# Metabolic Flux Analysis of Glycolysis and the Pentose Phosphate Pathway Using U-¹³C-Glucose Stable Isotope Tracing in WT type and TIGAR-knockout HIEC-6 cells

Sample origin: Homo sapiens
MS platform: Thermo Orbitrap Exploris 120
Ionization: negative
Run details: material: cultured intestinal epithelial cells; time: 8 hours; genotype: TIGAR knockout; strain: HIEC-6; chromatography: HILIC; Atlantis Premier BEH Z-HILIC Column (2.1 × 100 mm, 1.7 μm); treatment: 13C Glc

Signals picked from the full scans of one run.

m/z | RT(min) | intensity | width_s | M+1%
141.017 | 0.24 | 1.0e6 | 6 | -
114.949 | 0.24 | 3.0e5 | 5 | -
119.947 | 0.25 | 3.6e5 | 1 | -
192.856 | 0.25 | 1.9e5 | 12 | -
146.966 | 0.27 | 6.4e5 | 8 | -
141.017 | 0.27 | 9.6e5 | 2 | -
136.892 | 0.28 | 1.3e6 | 3 | -
114.934 | 0.28 | 5.2e5 | 5 | -
73.029 | 0.28 | 3.1e5 | 1 | -
135.895 | 0.29 | 4.4e5 | 1 | -
144.866 | 0.29 | 2.9e5 | 4 | -
92.928 | 0.29 | 1.8e5 | 3 | -
119.947 | 0.31 | 3.9e5 | 2 | -
160.936 | 0.32 | 1.2e6 | 1 | -
114.934 | 0.33 | 6.5e5 | 1 | -
117.929 | 0.34 | 1.6e6 | 2 | -
159.939 | 0.34 | 8.0e5 | 19 | -
409.311 | 0.34 | 5.4e5 | 1 | 29
114.949 | 0.34 | 4.5e5 | 7 | -
99.926 | 0.34 | 3.6e5 | 15 | -
655.422 | 0.34 | 2.2e5 | 2 | 49
489.278 | 0.34 | 1.9e6 | 2 | 33
433.140 | 0.34 | 1.3e6 | 2 | 29
443.247 | 0.34 | 6.0e5 | 2 | 22
118.927 | 0.34 | 4.6e5 | 9 | -
407.296 | 0.34 | 4.0e5 | 2 | 34
165.041 | 0.34 | 3.2e5 | 2 | -
661.439 | 0.34 | 3.0e5 | 1 | 45
407.248 | 0.34 | 2.8e5 | 1 | -
191.984 | 0.34 | 2.5e5 | 20 | -
242.176 | 0.34 | 5.1e5 | 2 | 14
555.286 | 0.34 | 4.7e5 | 2 | 35
91.022 | 0.34 | 3.9e5 | 2 | -
483.222 | 0.34 | 3.8e5 | 2 | 39
144.866 | 0.34 | 3.4e5 | 3 | -
146.863 | 0.34 | 3.0e5 | 7 | -
186.114 | 0.34 | 3.0e5 | 2 | -
149.010 | 0.34 | 2.7e5 | 2 | -
585.208 | 0.34 | 2.1e5 | 2 | -
862.445 | 0.34 | 1.8e5 | 1 | -
848.535 | 0.35 | 1.3e6 | 2 | 69
457.226 | 0.35 | 1.3e6 | 2 | 25
343.170 | 0.35 | 1.3e6 | 2 | 30
141.017 | 0.35 | 1.1e6 | 7 | -
163.840 | 0.35 | 9.5e5 | 3 | -
165.837 | 0.35 | 9.5e5 | 4 | -
573.208 | 0.35 | 9.0e5 | 2 | 31
455.191 | 0.35 | 8.1e5 | 2 | 21
404.150 | 0.35 | 7.3e5 | 3 | 22
277.166 | 0.35 | 7.1e5 | 2 | -
860.535 | 0.35 | 4.2e5 | 2 | 65
157.123 | 0.35 | 3.4e5 | 3 | -
390.240 | 0.35 | 2.2e5 | 3 | -
462.206 | 0.35 | 1.9e5 | 1 | -
389.291 | 0.35 | 1.8e6 | 2 | 23
117.929 | 0.35 | 1.7e6 | 2 | -
819.518 | 0.35 | 1.6e6 | 3 | 51
434.266 | 0.35 | 1.4e6 | 2 | 26
135.895 | 0.35 | 1.2e6 | 7 | 7
301.166 | 0.35 | 9.3e5 | 2 | 18
841.503 | 0.35 | 8.5e5 | 2 | 74
205.160 | 0.35 | 6.8e5 | 2 | 16
839.487 | 0.35 | 6.6e5 | 3 | 59
817.503 | 0.35 | 4.6e5 | 3 | 46
421.226 | 0.35 | 3.5e5 | 1 | -
375.242 | 0.35 | 3.4e5 | 2 | -
341.179 | 0.35 | 3.3e5 | 2 | -
367.231 | 0.35 | 2.5e5 | 2 | 37
454.195 | 0.35 | 2.4e5 | 1 | -
795.517 | 0.35 | 2.1e5 | 1 | -
219.175 | 0.35 | 1.8e5 | 2 | -
381.247 | 0.35 | 1.8e5 | 1 | -
114.934 | 0.36 | 7.7e5 | 2 | -
410.222 | 0.36 | 7.6e5 | 2 | 28
413.197 | 0.36 | 4.1e5 | 3 | -
513.122 | 0.36 | 3.1e5 | 2 | -
793.503 | 0.36 | 2.6e5 | 4 | 75
353.216 | 0.36 | 2.3e5 | 2 | -
965.428 | 0.36 | 2.3e5 | 2 | 53
433.215 | 0.36 | 2.2e5 | 2 | -
465.305 | 0.36 | 2.1e5 | 2 | -
359.165 | 0.36 | 1.9e5 | 3 | -
337.311 | 0.36 | 7.1e5 | 2 | 29
365.342 | 0.36 | 6.0e5 | 2 | 39
250.145 | 0.36 | 5.5e5 | 4 | 13
161.914 | 0.36 | 4.7e5 | 4 | -
233.155 | 0.36 | 3.8e5 | 3 | -
73.029 | 0.36 | 3.6e5 | 5 | -
417.211 | 0.36 | 3.4e5 | 2 | -
465.289 | 0.36 | 3.2e5 | 2 | -
641.572 | 0.36 | 2.9e5 | 2 | -
791.487 | 0.36 | 2.5e5 | 2 | 68
475.262 | 0.36 | 2.4e5 | 2 | -
489.325 | 0.36 | 2.4e5 | 2 | -
333.150 | 0.36 | 2.1e5 | 1 | -
70.816 | 0.36 | 2.0e5 | 2 | -
367.358 | 0.36 | 2.0e5 | 2 | -
309.280 | 0.37 | 1.2e6 | 3 | 30
211.134 | 0.37 | 9.7e5 | 2 | 17
697.468 | 0.37 | 6.9e5 | 2 | 55
331.264 | 0.37 | 4.4e5 | 2 | -
381.241 | 0.37 | 2.7e5 | 2 | -
589.518 | 0.37 | 2.7e5 | 2 | -
447.271 | 0.37 | 2.3e5 | 1 | -
381.231 | 0.37 | 2.1e5 | 2 | -
305.249 | 0.37 | 1.5e6 | 3 | 22
293.180 | 0.37 | 1.4e6 | 2 | 14
295.264 | 0.37 | 6.6e5 | 3 | -
561.486 | 0.37 | 6.0e5 | 2 | 44
613.541 | 0.37 | 5.3e5 | 2 | -
585.510 | 0.37 | 4.4e5 | 2 | -
460.224 | 0.37 | 3.7e5 | 2 | -
656.501 | 0.37 | 3.3e5 | 2 | -
383.190 | 0.37 | 3.0e5 | 2 | -
657.504 | 0.37 | 2.3e5 | 1 | -
538.411 | 0.37 | 2.2e5 | 2 | -
167.144 | 0.37 | 2.2e5 | 2 | -
425.258 | 0.37 | 2.0e5 | 2 | -
289.087 | 0.38 | 1.1e6 | 2 | 18
669.437 | 0.38 | 8.6e5 | 2 | 47
341.270 | 0.38 | 7.8e5 | 3 | 28
363.252 | 0.38 | 7.6e5 | 2 | 29
892.607 | 0.38 | 7.1e5 | 3 | 59
307.264 | 0.38 | 6.8e5 | 2 | 23
395.244 | 0.38 | 6.2e5 | 3 | -
846.614 | 0.38 | 3.8e5 | 5 | -
432.193 | 0.38 | 3.5e5 | 4 | -
852.612 | 0.38 | 3.5e5 | 3 | 71
850.596 | 0.38 | 3.4e5 | 4 | 81
397.226 | 0.38 | 3.4e5 | 3 | -
449.174 | 0.38 | 3.0e5 | 3 | -
355.264 | 0.38 | 2.9e5 | 3 | -
407.187 | 0.38 | 2.2e5 | 2 | -
333.280 | 0.38 | 1.9e5 | 3 | -
335.296 | 0.38 | 1.9e5 | 2 | -
840.576 | 0.38 | 1.5e6 | 4 | 59
450.359 | 0.38 | 1.0e6 | 3 | 41
309.175 | 0.38 | 6.4e5 | 2 | -
353.200 | 0.38 | 5.1e5 | 2 | -
831.594 | 0.38 | 3.4e5 | 3 | 49
862.560 | 0.38 | 3.4e5 | 2 | -
212.075 | 0.38 | 3.1e5 | 3 | -
822.565 | 0.38 | 3.0e5 | 3 | -
284.247 | 0.38 | 2.1e5 | 2 | -
801.576 | 0.38 | 2.1e5 | 3 | -
374.291 | 0.38 | 2.0e5 | 1 | -
607.124 | 0.38 | 2.0e5 | 4 | -
842.592 | 0.38 | 1.2e6 | 4 | 50
157.024 | 0.38 | 1.1e6 | 1 | -
200.012 | 0.38 | 8.4e5 | 2 | -
166.051 | 0.38 | 6.1e5 | 1 | -
171.103 | 0.38 | 4.7e5 | 2 | -
812.544 | 0.38 | 4.2e5 | 3 | -
431.195 | 0.38 | 4.1e5 | 3 | -
847.618 | 0.38 | 4.0e5 | 4 | 54
748.550 | 0.38 | 3.8e5 | 4 | -
836.544 | 0.38 | 3.4e5 | 4 | -
298.130 | 0.38 | 3.0e5 | 14 | -
434.237 | 0.38 | 2.5e5 | 3 | -
461.294 | 0.38 | 2.2e5 | 5 | -
340.210 | 0.38 | 2.0e5 | 2 | -
864.576 | 0.39 | 1.4e6 | 4 | 62
249.150 | 0.39 | 1.1e6 | 2 | 19
814.561 | 0.39 | 1.1e6 | 4 | 45
184.984 | 0.39 | 1.0e6 | 1 | -
201.071 | 0.39 | 7.9e5 | 3 | -
804.576 | 0.39 | 7.5e5 | 3 | 55
890.591 | 0.39 | 7.3e5 | 4 | 66
422.328 | 0.39 | 7.0e5 | 2 | 34
768.518 | 0.39 | 6.2e5 | 4 | 55
277.217 | 0.39 | 5.9e5 | 2 | -
132.900 | 0.39 | 5.4e5 | 5 | -
158.061 | 0.39 | 5.0e5 | 1 | -
299.202 | 0.39 | 4.7e5 | 3 | -
411.239 | 0.39 | 4.4e5 | 2 | -
697.391 | 0.39 | 3.0e5 | 3 | -
187.098 | 0.39 | 2.6e5 | 3 | -
240.059 | 0.39 | 2.4e5 | 6 | -
792.536 | 0.39 | 2.2e5 | 3 | -
356.263 | 0.39 | 1.9e6 | 3 | 32
788.545 | 0.39 | 1.5e6 | 4 | 45
845.611 | 0.39 | 1.3e6 | 4 | -
746.513 | 0.39 | 1.2e6 | 4 | 47
168.989 | 0.39 | 1.1e6 | 17 | -
838.560 | 0.39 | 9.4e5 | 4 | 59
788.523 | 0.39 | 9.2e5 | 4 | 47
239.202 | 0.39 | 6.7e5 | 3 | -
794.533 | 0.39 | 6.6e5 | 3 | 47
793.571 | 0.39 | 6.2e5 | 4 | 49
533.455 | 0.39 | 5.6e5 | 2 | 47
762.508 | 0.39 | 5.3e5 | 4 | 41
277.145 | 0.39 | 5.1e5 | 2 | -
796.549 | 0.39 | 4.8e5 | 3 | 55
824.581 | 0.39 | 4.3e5 | 3 | 62
355.158 | 0.39 | 3.9e5 | 3 | -
773.532 | 0.39 | 3.6e5 | 5 | -
799.561 | 0.39 | 2.9e5 | 3 | -
786.529 | 0.39 | 2.7e5 | 4 | 57
419.239 | 0.39 | 2.6e5 | 4 | -
323.169 | 0.39 | 2.2e5 | 3 | -
